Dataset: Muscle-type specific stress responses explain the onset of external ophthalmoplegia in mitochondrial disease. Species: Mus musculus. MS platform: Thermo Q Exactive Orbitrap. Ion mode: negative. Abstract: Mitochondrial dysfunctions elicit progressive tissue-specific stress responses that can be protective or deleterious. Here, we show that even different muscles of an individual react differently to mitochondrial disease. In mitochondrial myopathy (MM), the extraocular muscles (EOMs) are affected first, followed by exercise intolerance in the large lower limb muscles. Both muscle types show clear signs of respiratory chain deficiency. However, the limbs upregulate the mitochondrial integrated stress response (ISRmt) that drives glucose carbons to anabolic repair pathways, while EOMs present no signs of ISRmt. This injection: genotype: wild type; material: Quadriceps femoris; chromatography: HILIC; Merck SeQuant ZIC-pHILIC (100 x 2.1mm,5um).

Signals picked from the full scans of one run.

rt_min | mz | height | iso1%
10.75 | 131.035 | 1.2e6 | -
10.75 | 169.986 | 4.9e5 | -
10.77 | 487.100 | 1.4e6 | -
10.77 | 474.147 | 1.4e6 | -
10.77 | 61.988 | 1.2e6 | -
10.77 | 165.041 | 2.7e5 | -
10.78 | 147.030 | 1.3e6 | -
10.78 | 216.099 | 9.0e5 | -
10.78 | 404.106 | 4.0e5 | -
10.78 | 533.136 | 3.3e5 | -
10.80 | 191.020 | 2.1e6 | -
10.80 | 129.020 | 1.0e6 | -
10.80 | 143.035 | 4.9e5 | -
10.82 | 171.007 | 4.1e6 | -
10.82 | 131.083 | 3.2e6 | 8
10.84 | 174.089 | 7.6e6 | 9
10.84 | 423.091 | 1.2e6 | -
10.84 | 209.030 | 6.9e5 | -
10.84 | 224.024 | 6.8e5 | -
10.84 | 61.008 | 3.2e5 | -
10.84 | 143.108 | 2.9e5 | -
10.86 | 162.957 | 7.1e5 | -
10.86 | 227.202 | 3.2e5 | -
10.86 | 203.068 | 2.3e5 | -
10.88 | 229.012 | 7.7e6 | 6
10.88 | 300.049 | 6.4e5 | -
10.88 | 103.041 | 3.4e5 | -
10.88 | 114.056 | 3.1e5 | -
10.90 | 78.959 | 4.5e5 | -
10.90 | 571.129 | 3.4e5 | -
10.90 | 162.049 | 3.2e5 | -
10.90 | 268.086 | 2.7e5 | -
10.92 | 357.104 | 6.3e5 | -
10.94 | 323.029 | 5.8e6 | 11
10.94 | 221.067 | 1.0e6 | -
10.94 | 60.010 | 7.6e5 | -
10.94 | 62.013 | 4.2e5 | -
10.96 | 341.109 | 4.8e6 | 16
10.96 | 166.029 | 1.5e6 | -
10.96 | 263.077 | 5.5e5 | -
10.96 | 166.054 | 5.4e5 | -
10.96 | 606.075 | 4.9e5 | -
10.96 | 71.014 | 4.3e5 | -
10.96 | 91.022 | 4.2e5 | -
10.98 | 161.046 | 4.0e6 | -
10.98 | 179.056 | 1.6e6 | -
10.98 | 134.047 | 3.7e5 | -
10.98 | 119.035 | 3.3e5 | -
11.00 | 101.025 | 7.9e5 | -
11.02 | 60.981 | 3.9e6 | -
11.02 | 281.088 | 4.6e5 | -
11.02 | 103.015 | 4.4e5 | -
11.04 | 90.028 | 1.9e6 | -
11.04 | 228.028 | 5.8e5 | -
11.06 | 91.029 | 4.6e5 | -
11.06 | 75.009 | 4.5e5 | -
11.08 | 73.030 | 7.3e5 | -
11.08 | 85.030 | 3.4e5 | -
11.10 | 117.020 | 5.4e6 | -
11.10 | 129.020 | 1.5e6 | -
11.10 | 689.160 | 8.9e5 | -
11.12 | 78.959 | 1.2e6 | -
11.12 | 384.996 | 4.7e5 | -
11.13 | 135.031 | 1.8e6 | -
11.13 | 426.022 | 9.6e5 | -
11.13 | 96.970 | 9.5e5 | -
11.15 | 347.215 | 6.2e5 | -
11.17 | 77.346 | 4.5e5 | -
11.17 | 211.001 | 4.0e5 | -
11.19 | 267.073 | 4.9e6 | 14
11.19 | 459.031 | 3.1e6 | 21
11.19 | 78.959 | 2.4e6 | -
11.19 | 77.235 | 2.0e6 | -
11.19 | 135.031 | 1.9e6 | -
11.19 | 96.970 | 1.6e6 | -
11.19 | 173.515 | 1.1e6 | -
11.19 | 77.234 | 7.8e5 | -
11.19 | 133.014 | 6.4e5 | -
11.21 | 577.060 | 7.1e6 | 22
11.21 | 86.762 | 4.6e5 | -
11.21 | 103.041 | 3.5e5 | -
11.23 | 347.023 | 1.2e6 | -
11.23 | 59.985 | 5.7e5 | -
11.23 | 488.059 | 5.0e5 | -
11.23 | 101.061 | 3.4e5 | -
11.27 | 140.012 | 1.3e6 | -
11.27 | 138.980 | 4.9e5 | -
11.31 | 322.045 | 9.4e5 | -
11.35 | 145.014 | 2.4e6 | -
11.35 | 341.109 | 3.6e5 | -
11.35 | 143.108 | 2.8e5 | -
11.37 | 78.959 | 3.4e6 | -
11.37 | 503.162 | 1.6e6 | -
11.39 | 445.017 | 3.9e6 | 9
11.39 | 326.989 | 2.9e6 | -
11.39 | 103.004 | 1.4e6 | -
11.39 | 424.966 | 5.9e5 | -
11.39 | 114.056 | 2.7e5 | -
11.41 | 542.993 | 9.2e5 | -
11.43 | 738.950 | 4.6e5 | -
11.45 | 174.947 | 4.3e5 | -
11.45 | 140.917 | 4.3e5 | -
11.45 | 75.009 | 3.5e5 | -
11.45 | 504.165 | 3.1e5 | -
11.47 | 601.139 | 1.5e6 | 29
11.47 | 640.972 | 4.9e5 | -
11.47 | 259.022 | 4.0e5 | -
11.49 | 96.944 | 8.8e5 | -
11.51 | 586.855 | 1.6e6 | -
11.51 | 196.951 | 1.6e6 | -
11.51 | 294.928 | 1.1e6 | -
11.51 | 115.004 | 9.6e5 | -
11.51 | 178.940 | 5.5e5 | -
11.51 | 797.097 | 4.0e5 | -
11.51 | 101.061 | 2.8e5 | -
11.53 | 488.877 | 3.6e6 | -
11.53 | 699.119 | 7.8e5 | -
11.53 | 187.001 | 5.0e5 | -
11.53 | 445.053 | 3.3e5 | -
11.55 | 684.835 | 5.1e5 | -
11.56 | 98.974 | 1.5e6 | -
11.56 | 96.973 | 1.0e6 | -
11.56 | 59.025 | 3.4e5 | -
11.56 | 275.022 | 3.2e5 | -
11.58 | 230.991 | 2.1e6 | -
11.58 | 158.925 | 1.2e6 | -
11.58 | 96.945 | 8.0e5 | -
11.58 | 61.056 | 4.6e5 | -
11.62 | 60.980 | 5.1e6 | -
11.62 | 96.996 | 7.9e5 | -
11.62 | 87.009 | 6.4e5 | -
11.62 | 72.993 | 5.3e5 | -
11.62 | 195.951 | 3.2e5 | -
11.64 | 71.014 | 2.3e6 | -
11.64 | 194.938 | 6.1e5 | -
11.64 | 194.875 | 3.4e5 | -
11.64 | 97.974 | 3.4e5 | -
11.66 | 168.991 | 7.7e5 | -
11.66 | 103.041 | 3.3e5 | -
11.70 | 179.056 | 2.5e6 | -
11.70 | 96.974 | 1.0e6 | -
11.72 | 60.981 | 4.4e6 | -
11.74 | 115.004 | 7.0e6 | -
11.76 | 512.823 | 3.9e5 | -
11.80 | 60.011 | 5.0e5 | -
11.82 | 61.031 | 4.2e5 | -
11.84 | 133.014 | 5.7e6 | -
11.84 | 90.028 | 2.1e6 | -
11.86 | 96.996 | 5.0e5 | -
11.88 | 135.030 | 1.2e6 | -
11.88 | 74.025 | 3.6e5 | -
11.90 | 207.015 | 1.0e6 | -
11.92 | 460.028 | 1.1e6 | -
11.92 | 121.030 | 9.7e5 | -
11.92 | 89.003 | 3.1e5 | -
11.94 | 362.051 | 3.9e6 | 11
11.94 | 203.104 | 8.2e5 | -
12.00 | 78.959 | 5.9e6 | -
12.00 | 101.025 | 2.7e5 | -
12.02 | 259.022 | 7.5e5 | -
12.02 | 101.061 | 2.7e5 | -
12.10 | 151.038 | 3.6e5 | -
12.12 | 392.982 | 4.2e5 | -
12.14 | 303.084 | 2.0e6 | 16
12.14 | 89.047 | 4.4e5 | -
12.16 | 401.061 | 1.0e6 | -
12.16 | 60.942 | 9.7e5 | -
12.16 | 394.985 | 4.2e5 | -
12.18 | 60.955 | 4.8e5 | -
12.20 | 611.147 | 4.5e5 | -
12.22 | 60.968 | 4.4e5 | -
12.24 | 80.965 | 5.1e5 | -
12.28 | 59.014 | 3.0e6 | -
12.28 | 89.002 | 3.6e5 | -
12.30 | 103.041 | 3.8e5 | -
12.42 | 165.040 | 5.1e5 | -
12.44 | 209.030 | 1.0e6 | -
12.44 | 62.013 | 4.2e5 | -
12.46 | 254.981 | 4.0e5 | -
12.52 | 129.056 | 4.5e5 | -
12.52 | 101.025 | 3.0e5 | -
12.54 | 60.980 | 3.8e6 | -
12.54 | 143.108 | 3.1e5 | -
12.56 | 247.057 | 4.2e5 | -
12.58 | 59.985 | 5.1e5 | -
12.62 | 61.006 | 8.0e6 | -
12.64 | 59.025 | 4.7e5 | -
12.64 | 74.994 | 2.9e5 | -
12.66 | 88.988 | 9.7e5 | -
12.70 | 60.980 | 5.9e6 | -
12.72 | 194.937 | 9.5e5 | -
12.72 | 138.971 | 2.9e5 | -
12.74 | 96.961 | 6.6e6 | -
12.78 | 60.998 | 1.5e6 | -
12.78 | 85.030 | 6.3e5 | -
12.80 | 129.019 | 1.9e6 | -
12.80 | 98.956 | 5.1e5 | -
12.82 | 60.995 | 7.6e6 | -
12.82 | 194.928 | 6.8e6 | -
12.82 | 173.009 | 5.7e6 | 6
12.82 | 196.923 | 8.3e5 | -
12.82 | 103.015 | 4.0e5 | -
12.82 | 74.025 | 3.2e5 | -
12.87 | 143.108 | 2.9e5 | -
12.89 | 91.668 | 2.4e5 | -
12.91 | 60.021 | 4.2e5 | -
12.93 | 114.056 | 3.2e5 | -
12.95 | 60.010 | 1.1e6 | -
12.95 | 176.936 | 4.8e5 | -
12.97 | 194.947 | 1.7e6 | -
12.97 | 166.055 | 7.3e5 | -
12.97 | 292.923 | 6.8e5 | -
12.97 | 157.124 | 6.3e5 | -
13.01 | 115.040 | 3.8e5 | -
13.01 | 101.025 | 2.4e5 | -
13.03 | 60.988 | 2.1e6 | -
13.05 | 96.970 | 8.3e6 | -
13.07 | 74.994 | 4.5e5 | -
13.07 | 89.003 | 2.5e5 | -
13.13 | 84.009 | 2.0e6 | -
13.17 | 101.061 | 3.7e5 | -
13.19 | 89.022 | 4.7e5 | -
13.27 | 59.014 | 2.8e6 | -
13.31 | 59.985 | 4.4e5 | -
13.33 | 103.041 | 3.5e5 | -
13.35 | 283.264 | 4.7e5 | -
13.37 | 59.997 | 3.9e5 | -
13.37 | 89.002 | 3.6e5 | -
13.39 | 75.009 | 4.1e5 | -
13.41 | 101.061 | 2.7e5 | -
13.45 | 60.942 | 9.7e5 | -
13.45 | 91.029 | 5.5e5 | -
13.47 | 60.980 | 2.8e6 | -
13.47 | 60.988 | 1.7e6 | -
13.47 | 91.668 | 1.9e5 | -
13.49 | 61.006 | 7.6e6 | -
13.53 | 61.005 | 7.0e6 | -
13.59 | 89.022 | 4.8e5 | -
13.59 | 114.056 | 2.6e5 | -
13.65 | 103.015 | 3.5e5 | -
13.67 | 62.996 | 3.7e5 | -
13.67 | 103.041 | 3.0e5 | -
13.73 | 59.997 | 3.4e5 | -
13.75 | 61.019 | 4.1e5 | -
13.79 | 192.023 | 7.0e5 | -
13.81 | 80.965 | 4.4e5 | -
13.85 | 96.970 | 5.3e6 | -
13.87 | 74.025 | 2.3e5 | -
13.94 | 59.025 | 4.1e5 | -
13.98 | 96.970 | 4.8e6 | -
14.00 | 91.022 | 4.7e5 | -
14.00 | 292.924 | 3.0e5 | -
14.02 | 60.998 | 2.1e6 | -
14.04 | 103.015 | 3.2e5 | -
14.04 | 136.950 | 2.4e5 | -
14.10 | 61.006 | 2.4e6 | -
14.14 | 60.011 | 4.9e5 | -
14.14 | 89.027 | 4.2e5 | -
14.18 | 101.025 | 2.9e5 | -
14.20 | 283.264 | 3.3e5 | -
14.26 | 96.970 | 4.4e6 | -
14.26 | 143.108 | 2.5e5 | -
14.28 | 74.025 | 2.5e5 | -
14.30 | 60.968 | 4.8e5 | -
14.30 | 89.028 | 4.3e5 | -
14.30 | 75.009 | 4.3e5 | -
14.40 | 96.970 | 4.2e6 | -
14.40 | 59.014 | 2.9e6 | -
14.44 | 62.013 | 3.2e5 | -
14.46 | 136.950 | 2.8e5 | -
14.48 | 133.014 | 2.9e5 | -
14.50 | 143.108 | 2.5e5 | -
14.54 | 129.056 | 5.2e5 | -
14.60 | 61.006 | 8.3e6 | -
14.60 | 101.025 | 3.1e5 | -
14.74 | 59.985 | 4.2e5 | -
14.74 | 59.997 | 2.7e5 | -
14.76 | 136.950 | 2.7e5 | -
14.88 | 89.028 | 4.7e5 | -
14.92 | 115.040 | 3.7e5 | -
14.94 | 89.023 | 9.1e5 | -
14.96 | 60.021 | 4.0e5 | -
15.00 | 61.006 | 6.6e6 | -
15.00 | 60.010 | 6.1e5 | -
15.02 | 60.981 | 5.2e6 | -
15.02 | 101.061 | 3.4e5 | -
15.02 | 237.125 | 2.4e5 | -
15.08 | 145.098 | 2.7e6 | -
15.10 | 61.006 | 8.3e6 | -
15.12 | 96.970 | 3.4e6 | -
15.14 | 129.056 | 4.3e5 | -
15.14 | 133.014 | 3.8e5 | -
15.14 | 59.025 | 3.1e5 | -
15.14 | 89.048 | 2.6e5 | -
15.14 | 163.061 | 2.2e5 | -
15.18 | 85.030 | 3.1e5 | -
15.19 | 192.023 | 4.2e5 | -
15.23 | 59.014 | 3.1e6 | -
15.25 | 60.980 | 4.9e6 | -
15.25 | 103.015 | 3.3e5 | -
15.27 | 60.981 | 3.9e6 | -
15.31 | 143.108 | 2.7e5 | -
15.33 | 75.009 | 3.8e5 | -
15.37 | 61.006 | 4.8e6 | -
15.37 | 101.025 | 2.6e5 | -
15.47 | 136.950 | 3.3e5 | -
15.49 | 59.025 | 4.8e5 | -
15.53 | 96.970 | 3.3e6 | -
15.55 | 75.009 | 3.9e5 | -
15.55 | 143.108 | 2.0e5 | -
15.65 | 101.061 | 4.4e5 | -
15.67 | 173.105 | 3.8e6 | 7
15.67 | 133.014 | 2.6e5 | -
15.69 | 131.083 | 4.3e5 | -
15.69 | 85.030 | 3.0e5 | -
15.71 | 89.028 | 4.1e5 | -
15.83 | 103.041 | 3.3e5 | -
15.83 | 114.056 | 2.1e5 | -
15.87 | 59.025 | 4.5e5 | -
15.97 | 101.061 | 3.6e5 | -
16.11 | 136.950 | 3.4e5 | -
16.17 | 74.025 | 3.3e5 | -
16.27 | 75.009 | 5.4e5 | -
16.33 | 103.015 | 3.2e5 | -
16.41 | 60.980 | 6.7e6 | -
16.41 | 101.061 | 4.1e5 | -
16.43 | 62.013 | 3.1e5 | -
16.45 | 143.108 | 3.6e5 | -
16.55 | 89.048 | 2.9e5 | -
16.61 | 101.025 | 4.0e5 | -
16.63 | 59.985 | 4.2e5 | -
16.63 | 85.030 | 3.1e5 | -
16.65 | 60.995 | 4.6e6 | -
16.67 | 60.982 | 2.8e6 | -
16.73 | 78.959 | 2.9e5 | -
16.75 | 103.041 | 2.9e5 | -
16.77 | 115.040 | 4.2e5 | -
16.77 | 90.972 | 2.3e5 | -
16.82 | 60.981 | 7.9e6 | -
16.88 | 103.041 | 2.9e5 | -
16.94 | 194.947 | 3.6e5 | -
16.96 | 59.025 | 4.6e5 | -
17.06 | 136.950 | 3.1e5 | -
17.10 | 143.108 | 3.0e5 | -
17.12 | 78.959 | 3.8e5 | -
17.16 | 90.972 | 2.8e5 | -
17.32 | 60.981 | 6.7e6 | -
17.38 | 194.947 | 2.9e5 | -
17.48 | 120.973 | 2.7e5 | -
17.50 | 59.997 | 4.0e5 | -
17.50 | 91.669 | 2.2e5 | -
17.52 | 103.015 | 3.5e5 | -
17.56 | 60.981 | 1.3e6 | -
17.56 | 237.125 | 3.4e5 | -
17.56 | 74.025 | 2.2e5 | -
17.58 | 103.041 | 3.5e5 | -
17.66 | 120.973 | 2.2e5 | -
17.68 | 61.012 | 4.6e5 | -
17.78 | 59.014 | 3.1e6 | -
17.78 | 89.002 | 3.5e5 | -
17.80 | 157.124 | 5.3e5 | -
17.80 | 237.125 | 2.9e5 | -
17.82 | 61.006 | 8.3e6 | -
17.82 | 60.980 | 8.1e6 | -
17.82 | 101.061 | 5.3e5 | -
17.88 | 59.014 | 2.9e6 | -
17.90 | 101.025 | 3.1e5 | -
17.98 | 59.025 | 4.6e5 | -
18.02 | 90.972 | 2.8e5 | -
18.10 | 102.057 | 2.3e5 | -
18.10 | 237.125 | 2.1e5 | -
18.14 | 103.041 | 2.8e5 | -
18.16 | 59.014 | 3.0e6 | -
18.16 | 80.965 | 4.0e5 | -
18.20 | 59.997 | 4.2e5 | -
18.38 | 59.025 | 3.0e5 | -
18.38 | 163.061 | 1.9e5 | -
18.40 | 60.988 | 1.5e6 | -
18.44 | 59.014 | 2.9e6 | -
18.44 | 89.002 | 3.0e5 | -
18.48 | 114.056 | 2.3e5 | -
18.50 | 59.014 | 2.7e6 | -
18.52 | 90.972 | 4.4e5 | -
18.52 | 115.040 | 2.7e5 | -
18.56 | 61.005 | 4.4e6 | -
18.58 | 60.981 | 8.0e6 | -
18.68 | 60.010 | 6.9e5 | -
18.68 | 78.959 | 2.4e5 | -
18.74 | 85.030 | 2.6e5 | -
18.76 | 143.108 | 3.4e5 | -
18.76 | 136.950 | 3.2e5 | -
18.76 | 237.125 | 3.0e5 | -
18.76 | 103.015 | 2.7e5 | -
18.80 | 74.025 | 3.3e5 | -
18.84 | 101.025 | 3.4e5 | -
18.86 | 120.973 | 4.4e5 | -
18.90 | 60.955 | 4.5e5 | -
18.94 | 90.972 | 4.3e5 | -
18.94 | 89.047 | 3.2e5 | -
18.98 | 103.015 | 3.3e5 | -
